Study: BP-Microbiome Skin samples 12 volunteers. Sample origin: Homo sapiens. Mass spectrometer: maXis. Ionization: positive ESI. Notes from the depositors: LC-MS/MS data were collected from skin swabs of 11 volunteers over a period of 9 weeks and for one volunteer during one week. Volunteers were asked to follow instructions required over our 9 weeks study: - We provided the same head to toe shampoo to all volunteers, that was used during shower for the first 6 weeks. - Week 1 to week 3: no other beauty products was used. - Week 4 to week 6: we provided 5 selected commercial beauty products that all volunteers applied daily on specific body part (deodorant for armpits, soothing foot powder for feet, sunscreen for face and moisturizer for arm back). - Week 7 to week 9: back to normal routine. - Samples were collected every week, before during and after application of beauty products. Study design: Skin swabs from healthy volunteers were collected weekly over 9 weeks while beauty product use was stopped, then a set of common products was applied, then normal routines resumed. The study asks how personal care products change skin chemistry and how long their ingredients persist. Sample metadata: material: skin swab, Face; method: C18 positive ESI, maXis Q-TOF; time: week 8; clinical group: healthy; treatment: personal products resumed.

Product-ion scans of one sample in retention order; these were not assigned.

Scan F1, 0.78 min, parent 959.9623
959.9593 100
153.0694 17
837.6342 17
600.6292 17
736.3828 16
786.7148 16
853.7167 15
184.8943 15
957.9979 14
898.6221 14
797.6196 13
841.3666 13
870.6032 13
902.6789 13
210.0456 11
883.6676 11
384.0408 11
902.8939 11
799.3666 10
689.0289 10
921.2107 9
300.9467 9

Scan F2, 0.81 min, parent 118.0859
118.0859 100
118.0473 13

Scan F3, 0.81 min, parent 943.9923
943.9902 100
846.0087 16
382.0525 15
665.0495 13
716.1644 12
209.0700 11
865.7530 9
470.8850 9
500.9113 9
895.0023 7
278.7986 7
901.9202 7
604.0148 6
747.9395 6
457.1268 6
280.0481 4
610.8693 4
220.7729 1
760.4303 1

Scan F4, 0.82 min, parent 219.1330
176.1200 100
95.0609 98
159.0942 72
151.1203 71
219.1302 54
131.9235 51
190.9603 48
183.1052 47
173.1309 45
153.9190 45
201.1188 43
185.1619 28
174.1034 12

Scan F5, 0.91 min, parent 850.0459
807.9872 100
850.0354 38
656.0088 37
562.3891 35
274.9779 34
159.0265 32
752.4039 32
175.9892 30
439.9875 30
762.9044 30
809.0057 30
810.0071 30
232.9916 29
246.9172 29
233.0827 28
648.2392 28
543.9727 27
715.9833 27
728.8279 27
486.8144 27
200.0489 26
317.9331 26

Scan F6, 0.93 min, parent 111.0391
87.0008 100
111.0425 92
97.0266 76
92.9446 59
98.8602 30

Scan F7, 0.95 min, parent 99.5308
88.0224 100
87.0055 42

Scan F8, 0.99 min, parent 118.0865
118.0862 100
115.9701 15

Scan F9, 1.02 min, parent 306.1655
175.0712 100
132.1053 79
219.1313 65
288.1615 60
306.1691 52
111.1195 46
101.0824 44
147.0769 44
183.1064 43
199.1699 43
267.0292 41
113.0579 38
162.0541 38
159.0892 37
170.0537 35
151.9082 33
281.9542 32
129.0622 32
141.0518 32
193.9165 32
284.8792 30
232.9948 30

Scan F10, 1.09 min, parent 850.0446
808.0009 100
850.0355 77
245.9322 47
297.9263 34
359.9424 32
275.9281 31
130.0623 30
752.9329 30
265.9225 30
230.1842 28
319.9335 28
254.9799 28
693.9737 28
715.3291 28
808.9960 28
267.0161 27
808.0591 27
561.9601 26
805.0020 25
809.0908 25
484.7857 24
742.9729 24

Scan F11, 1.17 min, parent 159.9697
141.0896 100
159.9670 78
99.9484 47
125.9858 42
141.9571 31
97.9669 30
105.0683 29
143.0848 15
132.0765 11

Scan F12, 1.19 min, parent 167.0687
151.0958 100
144.9671 49
135.0401 45
153.0250 45
84.9631 41
88.9503 32
149.9616 29
124.0905 28
149.0428 28
150.0322 9
162.0211 9

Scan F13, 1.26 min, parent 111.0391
99.5328 100
96.0110 43
108.5331 43
91.0298 42
98.5135 41
99.5155 40
89.5136 27

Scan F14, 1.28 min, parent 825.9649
825.9626 100
821.9916 38
264.8926 38
749.2881 36
745.4675 36
211.0579 35
246.9245 35
298.9187 34
234.0792 33
783.9844 33
449.9128 32
678.0983 31
339.9522 30
469.9320 29
754.0461 28
763.2997 27
243.0166 27
249.0564 27
360.9047 27
487.9335 26
659.9939 25
263.9019 24

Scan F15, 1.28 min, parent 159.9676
159.9694 100
141.9599 71
158.0478 56
113.9601 51
89.9487 48
125.0979 47
141.0966 43
142.0712 41
142.1257 40
115.0556 38
131.9737 33
97.0658 32
142.0878 27

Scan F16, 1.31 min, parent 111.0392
100.0318 100
88.0172 96
77.9950 93
106.0180 64
99.0105 54

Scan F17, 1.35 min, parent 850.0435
807.9951 100
337.9503 27
637.0016 26
850.0424 25
560.0909 24
739.0497 24
339.9495 20
321.9369 20
714.9996 20
665.0187 18
710.9761 18
809.0061 18
363.1516 18
612.0489 17
324.9185 16
295.9737 16
604.8994 14
484.9978 14
563.0022 13
810.0132 13
485.0660 13
364.1372 12

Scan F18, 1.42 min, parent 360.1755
205.0965 100
105.0358 78
277.0157 62
163.0758 58
194.1215 57
333.2271 52
249.0659 52
315.0827 47
331.2165 44
349.2219 43
247.0277 41
337.0848 39
227.0793 38
197.1299 37
347.3817 37
248.9216 36
211.1418 30
164.0773 29
153.0914 27
212.1019 23
184.0303 5
226.9295 5

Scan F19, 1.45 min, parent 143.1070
143.1048 100
97.0286 43
106.9617 40
82.0259 36
107.0851 34
115.0898 30

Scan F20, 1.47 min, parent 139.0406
102.9717 100
84.9603 87
111.0461 47
120.9767 46
96.9562 30
131.9714 28
139.0379 9

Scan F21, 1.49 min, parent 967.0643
922.0186 100
922.9984 38
659.1010 27
470.8981 25
434.1693 23
234.9440 23
789.9943 23
305.0994 22
594.0604 22
657.9786 21
924.0065 19
957.1840 19
690.8670 18
862.0489 18
431.9396 18
907.5473 17
426.8892 16
727.0960 16
808.0061 15
707.2444 12
273.1221 11
541.2827 11

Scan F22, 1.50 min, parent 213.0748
195.1224 100
213.0788 85
197.1104 67
89.0629 65
107.0502 57
129.1006 51
176.0922 45
195.9372 44
125.0591 43
167.0702 43
195.0616 43
143.9995 38
93.0329 27

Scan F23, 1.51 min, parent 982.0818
922.0037 100
259.2066 37
630.1519 33
883.1301 33
334.9859 31
789.9802 29
768.2129 28
593.2031 27
506.9807 25
397.0559 24
114.1173 22
285.1848 22
896.0557 22
528.9586 21
809.0350 20
933.2751 20
944.9963 20
327.9358 18
670.0217 18
944.7946 13
441.2063 13
823.0615 12

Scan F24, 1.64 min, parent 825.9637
825.9551 100
581.9273 41
357.9013 39
576.0342 39
263.9004 34
317.9439 31
822.9985 29
429.9586 28
337.8992 27
757.7139 27
602.9796 25
714.8723 25
214.0461 24
762.8718 24
765.3391 24
593.0964 23
660.0811 23
723.1827 23
485.1187 20
719.2054 20
818.9772 20
339.8827 19

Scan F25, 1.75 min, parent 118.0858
118.0870 100
113.9622 17

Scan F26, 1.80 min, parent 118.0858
118.0857 100
86.7850 24

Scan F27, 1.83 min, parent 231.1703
231.1697 100
168.0376 28
203.1821 27
95.0919 27
191.0702 25
117.0709 25
203.1452 24
213.1802 21
132.1039 20
113.0599 20
133.0079 19
147.1076 18
173.9539 18
171.0974 18
205.0395 18
143.0705 17
219.2543 10
141.0872 8

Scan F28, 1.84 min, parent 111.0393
87.0000 100
99.0145 96
88.0229 94
96.0070 81
105.0826 31
76.0029 9

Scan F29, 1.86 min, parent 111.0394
97.0283 100
96.0072 94
99.0066 93
87.0018 88
98.1303 64

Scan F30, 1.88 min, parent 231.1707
231.1713 100
137.0923 45
116.0772 43
97.9925 43
133.0607 42
86.0956 41
132.0971 34
187.1229 33
191.0208 33
149.0963 32
204.1410 29
167.1112 27
117.0731 21

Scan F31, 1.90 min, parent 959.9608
959.9697 100
421.9907 44
836.9435 44
945.9859 39
703.0105 39
658.1211 38
459.9832 36
804.0944 36
317.8623 36
343.2075 36
613.1461 35
788.0141 35
810.9467 35
313.8875 33
454.8853 33
855.6168 31
602.0767 30
913.1189 30
829.7072 29
669.0131 27
771.8090 27
748.9781 27

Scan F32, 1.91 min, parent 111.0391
97.0384 100
105.0133 92
96.0072 71
79.0184 70
92.1032 51

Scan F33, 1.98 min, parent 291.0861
139.0388 100
141.0354 63
123.0441 50
176.0922 50
195.1088 50
165.0541 49
288.0690 49
183.1011 48
189.0778 47
147.0437 46
159.0190 46
182.0750 46
274.1316 46
275.2617 46
160.0580 45
183.0607 44
167.0573 42
250.9393 41
197.0825 41
209.7777 41
84.0421 40
188.0672 39

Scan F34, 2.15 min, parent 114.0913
114.0930 100
84.0676 37

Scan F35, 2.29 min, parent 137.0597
137.0588 100
121.0906 5

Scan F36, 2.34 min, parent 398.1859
167.0704 100
363.1481 33
379.1723 30
207.0800 24
188.0760 23
388.7026 23
354.1206 21
269.0896 21
210.9888 20
273.1221 20
201.1049 19
364.0616 19
198.0661 19
333.1324 19
282.0412 18
345.1181 18
345.1439 18
134.0579 17
301.1055 17
131.1051 17
151.0397 17
207.1143 17

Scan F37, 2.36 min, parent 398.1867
167.0703 100
330.1679 52
317.1470 46
345.1348 40
298.1668 36
346.1356 35
352.1889 33
363.1359 33
116.0944 30
268.1382 26
316.1742 26
285.1009 25
335.1632 25
180.1328 24
319.1610 24
328.1986 24
321.1458 24
104.0703 23
168.0763 23
177.0670 23
279.1208 23
225.1692 22

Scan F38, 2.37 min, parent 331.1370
331.1366 100
149.0576 53
137.0554 39
167.0693 31
302.0617 24
329.1789 23
94.1309 22
167.0162 21
223.0711 20
221.0566 20
243.1036 20
141.0708 17
173.0716 17
313.1661 17
105.0356 17
202.1266 17
152.0749 16
188.0677 15
205.0994 15
315.1216 15
228.2281 14
245.0478 14

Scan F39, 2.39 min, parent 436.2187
257.1427 100
165.0873 81
193.0870 71
133.0667 65
184.1122 63
241.1455 62
110.0742 61
339.1319 60
225.9693 58
257.1814 58
183.1011 57
239.1247 57
205.1080 56
370.1366 56
107.0831 55
138.0554 54
116.0665 52
137.0632 52
226.1576 52
375.1175 52
323.1689 51
195.1477 50

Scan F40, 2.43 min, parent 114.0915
114.0914 100
114.2532 9
114.3297 4

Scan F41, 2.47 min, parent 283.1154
283.1152 100
243.1314 24
261.1144 18
267.1202 16
209.1235 15
177.0563 15
106.0508 15
276.1396 14
179.0724 14
193.0787 14
97.0639 13
180.1060 12
219.2161 12
266.1873 11
86.0956 11
153.0497 11
240.1494 11
239.1431 11
203.1227 11
166.0903 10
247.2465 10
267.1527 10

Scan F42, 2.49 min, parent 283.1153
283.1154 100
129.0577 23
114.0960 22
123.1225 22
220.1619 22
167.1087 20
191.0922 20
279.7920 20
161.0661 19
223.0918 19
249.1413 18
123.0431 18
121.0840 18
192.1048 17
237.0786 16
101.0545 16
165.1307 16
219.1867 16
265.1385 15
266.1172 15
276.8570 15
249.0848 15

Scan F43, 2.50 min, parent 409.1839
409.1816 100
374.8749 23
357.2848 21
106.0303 19
278.1650 19
268.0879 18
406.4712 18
136.0794 18
225.1095 17
156.0797 17
112.1024 15
132.0788 15
223.1482 14
300.1609 14
354.1990 14
276.1661 13
366.2381 13
407.2852 13
241.0776 13
320.1205 13
355.8621 12
241.2196 12

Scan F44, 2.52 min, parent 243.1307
189.1242 100
243.1330 90
86.0975 76
149.0948 71
123.0938 60
81.0154 59
227.1602 59
99.0422 58
207.0599 54
227.1033 53
101.0583 52
157.0846 51
196.1013 48
132.1012 45
144.1020 45
207.1339 45
105.0358 45
195.1060 44
114.0981 42
165.1281 42
119.0820 41
197.1306 41

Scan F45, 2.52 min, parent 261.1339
243.1282 100
227.1293 63
123.0824 45
125.0602 39
221.1009 36
175.1753 35
179.9007 34
243.0942 33
254.1173 31
149.0931 31
251.0905 31
155.1101 30
225.1005 29
225.1430 28
209.1535 27
95.0842 26
125.0891 25
175.0780 25
184.0734 25
146.0439 24
167.0778 24
208.1942 24

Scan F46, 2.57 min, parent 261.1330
251.0864 100
227.1262 71
207.1369 64
224.1293 62
178.0948 57
243.1163 56
110.0700 56
181.0116 51
192.1407 51
227.1646 50
168.1331 49
195.1227 49
242.0818 49
256.1973 48
183.0980 47
225.0201 45
225.1126 45
187.0903 44
227.1341 44
127.0735 44
208.1312 42
101.0605 41

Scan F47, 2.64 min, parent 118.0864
118.0853 100
91.0569 9

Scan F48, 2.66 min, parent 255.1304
195.0970 100
238.0868 60
92.0728 59
239.1508 57
219.1779 54
173.0951 37
183.0796 35
210.1090 35
221.0773 34
115.0557 33
123.1115 33
167.1061 32
240.1587 31
237.0763 30
243.1687 30
237.1124 30
145.0821 29
175.9207 27
185.0863 27
197.1020 26
155.0656 26
237.1889 24

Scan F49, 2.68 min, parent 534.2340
137.0591 100
481.1805 84
451.1724 58
272.1011 48
285.1131 46
325.1661 45
271.0935 39
482.1907 38
285.1680 38
211.1043 36
147.0499 34
301.1469 34
334.1932 34
433.1552 34
255.1611 34
525.9727 33
256.1019 32
297.1124 32
391.7499 31
119.0517 31
237.0848 30
129.1074 29

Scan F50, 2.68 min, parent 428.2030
428.2050 100
425.6866 48
330.1968 42
227.0644 41
184.0682 40
243.1377 39
86.0975 38
104.1050 38
409.2656 38
413.2244 38
201.1189 37
169.8309 36
426.4498 36
283.1640 34
395.0975 34
116.0879 33
140.0620 33
252.9241 33
391.4627 33
249.1570 33
368.1734 32
133.0814 31

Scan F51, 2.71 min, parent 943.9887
343.1560 100
943.9975 96
423.1237 87
167.0789 62
871.2660 57
212.1251 56
513.1899 53
760.0687 53
863.1113 52
439.0750 51
397.1469 50
508.0778 49
331.1494 48
291.0898 45
305.0472 45
345.1622 45
440.9974 45
432.1213 42
811.7454 42
769.1440 41
182.0562 40
539.1202 40

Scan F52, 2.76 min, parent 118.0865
118.0862 100
99.0442 32

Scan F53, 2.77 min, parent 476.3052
459.2802 100
476.3011 95
279.1428 62
133.0873 59
474.2334 59
133.0631 42
201.1274 42
107.0461 41
301.0917 41
465.9247 41
364.1830 40
131.0683 39
267.1280 39
213.1688 38
297.1469 38
452.2143 37
303.0888 36
474.2993 36
154.1584 36
460.2803 36
154.0499 35
184.1275 35

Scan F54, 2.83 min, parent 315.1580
149.0587 100
279.1415 78
211.0737 76
280.1459 69
179.1456 47
120.0794 43
199.0757 42
165.1257 40
193.0816 38
126.0649 36
231.1234 36
159.0993 35
281.1734 33
241.0716 33
283.0604 33
123.0442 32
251.1233 32
253.1550 31
209.1129 30
261.1306 29
113.0601 28
142.0903 28

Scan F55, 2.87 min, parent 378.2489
107.0831 100
324.2138 91
363.3149 86
363.1543 79
237.1125 62
249.1069 61
295.1845 55
191.0374 51
155.9780 50
169.1348 50
170.1264 50
293.1456 50
343.2189 50
249.1885 49
250.0931 46
326.1958 46
342.2275 46
349.1070 46
363.1861 46
129.1030 45
158.0130 45
178.0737 45

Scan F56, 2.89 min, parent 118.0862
118.0868 100
108.0108 23

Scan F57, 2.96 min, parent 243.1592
143.1077 100
207.1401 99
119.0843 83
151.1155 66
125.0985 60
123.0807 58
226.1427 55
161.0914 52
173.1318 52
209.1161 51
230.1030 51
190.1153 50
149.0988 49
148.0762 48
226.1816 48
188.1196 47
243.1594 47
189.0888 46
102.0582 44
105.0705 43
135.0841 43
227.1243 41

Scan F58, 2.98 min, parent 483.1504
181.0496 100
182.0506 39
137.0592 31
103.0366 30
129.1007 27
429.1380 27
465.2728 26
156.0351 25
267.0879 23
273.1124 23
231.0630 22
305.3635 22
147.0427 21
413.1479 21
159.0919 20
203.0705 20
328.1916 20
357.1122 20
225.1096 20
296.0922 20
468.3309 20
151.0418 19

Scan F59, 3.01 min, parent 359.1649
359.1676 100
163.0763 49
181.0575 36
163.0985 25
105.0355 22
350.2035 22
195.0811 22
265.1421 21
130.0624 20
325.1589 20
267.0636 19
255.1992 18
348.6910 18
86.0938 18
153.0497 16
153.1235 16
288.1433 16
314.1943 16
167.0683 16
323.1796 16
217.0875 16
267.1658 16

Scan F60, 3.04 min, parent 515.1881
181.0492 100
182.0538 46
273.1135 23
177.0565 23
343.1077 20
267.1576 18
434.2274 17
221.1010 16
251.1095 15
337.1871 15
513.1360 15
213.0881 14
225.1453 14
138.0694 14
178.0577 14
255.1134 14
271.0969 14
161.0611 14
297.0967 14
360.1501 14
143.1165 14
121.0666 13

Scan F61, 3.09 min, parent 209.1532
151.0397 100
209.1570 71
149.0963 55
192.1464 52
193.1533 52
172.0088 52
137.0947 49
173.1291 47
175.0985 47
124.0795 46
155.1027 46
172.1366 46
133.1021 45
177.8667 42
123.0807 40
187.0468 39
127.0713 37
191.1472 36
110.8807 35
182.1608 33
131.0687 29
109.1044 25

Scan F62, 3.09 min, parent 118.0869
118.0877 100
102.0582 22
98.9532 12

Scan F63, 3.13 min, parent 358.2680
163.0746 100
199.1796 37
227.1756 34
200.1793 33
167.1088 32
228.1733 23
111.0777 22
358.2650 22
89.0672 21
99.0462 21
119.0843 20
121.1235 20
123.0807 20
227.0346 20
102.0703 19
177.1101 19
95.0513 19
323.1941 19
340.2180 18
227.2017 18
276.1399 18
137.0622 17
